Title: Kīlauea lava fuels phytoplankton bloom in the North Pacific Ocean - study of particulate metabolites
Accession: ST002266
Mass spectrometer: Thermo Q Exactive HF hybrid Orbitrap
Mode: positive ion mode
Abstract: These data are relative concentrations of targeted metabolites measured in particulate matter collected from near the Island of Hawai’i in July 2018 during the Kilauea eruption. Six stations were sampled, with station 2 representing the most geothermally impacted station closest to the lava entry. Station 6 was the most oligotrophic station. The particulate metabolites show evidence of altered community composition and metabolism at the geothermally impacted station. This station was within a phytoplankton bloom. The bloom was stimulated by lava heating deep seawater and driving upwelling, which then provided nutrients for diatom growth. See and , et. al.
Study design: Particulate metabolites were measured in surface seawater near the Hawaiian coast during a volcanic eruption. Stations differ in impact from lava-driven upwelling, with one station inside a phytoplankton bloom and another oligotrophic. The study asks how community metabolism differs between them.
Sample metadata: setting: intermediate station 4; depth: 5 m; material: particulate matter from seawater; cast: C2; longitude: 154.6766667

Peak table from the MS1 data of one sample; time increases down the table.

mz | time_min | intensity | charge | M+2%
531.8446 | 13.38 | 4.2e4 | - | -
199.9881 | 13.39 | 5.4e5 | 1 | 3
170.4694 | 13.39 | 1.6e5 | - | -
190.9826 | 13.39 | 1.2e5 | - | -
227.9354 | 13.39 | 4.6e4 | - | -
303.8839 | 13.39 | 3.2e5 | - | -
287.3970 | 13.39 | 6.3e4 | - | -
222.5924 | 13.39 | 4.3e4 | - | -
302.8862 | 13.39 | 4.2e4 | - | -
270.9100 | 13.39 | 3.9e4 | - | -
246.9545 | 13.41 | 4.7e4 | - | -
111.0206 | 13.41 | 8.0e5 | - | -
533.8434 | 13.41 | 1.0e5 | - | -
244.9574 | 13.41 | 8.1e4 | - | -
133.5301 | 13.41 | 5.1e4 | - | -
453.7852 | 13.41 | 4.9e4 | - | -
123.0405 | 13.45 | 6.9e5 | - | -
111.0209 | 13.45 | 4.0e5 | - | -
144.9952 | 13.46 | 4.2e4 | - | -
91.0296 | 13.47 | 1.3e5 | - | -
209.0768 | 13.48 | 4.3e4 | - | -
102.0275 | 13.48 | 5.0e4 | - | -
419.3157 | 13.50 | 4.5e4 | - | -
123.0405 | 13.52 | 7.0e5 | 1 | -
111.0207 | 13.52 | 4.1e5 | - | -
199.9881 | 13.53 | 3.1e5 | - | -
111.0206 | 13.54 | 4.6e5 | - | -
123.0406 | 13.54 | 7.3e5 | - | -
214.9427 | 13.55 | 3.4e5 | 1 | -
102.0411 | 13.55 | 4.1e4 | - | -
144.9935 | 13.55 | 4.0e4 | - | -
199.9881 | 13.57 | 2.8e5 | - | -
222.5919 | 13.59 | 4.1e4 | - | -
199.9881 | 13.64 | 2.8e5 | - | -
91.0296 | 13.64 | 1.3e5 | - | -
122.5387 | 13.64 | 3.9e4 | - | -
197.0202 | 13.68 | 4.7e4 | - | -
144.9941 | 13.69 | 4.5e4 | - | -
102.0411 | 13.69 | 4.1e4 | - | -
702.2141 | 13.69 | 2.0e5 | 1 | 46
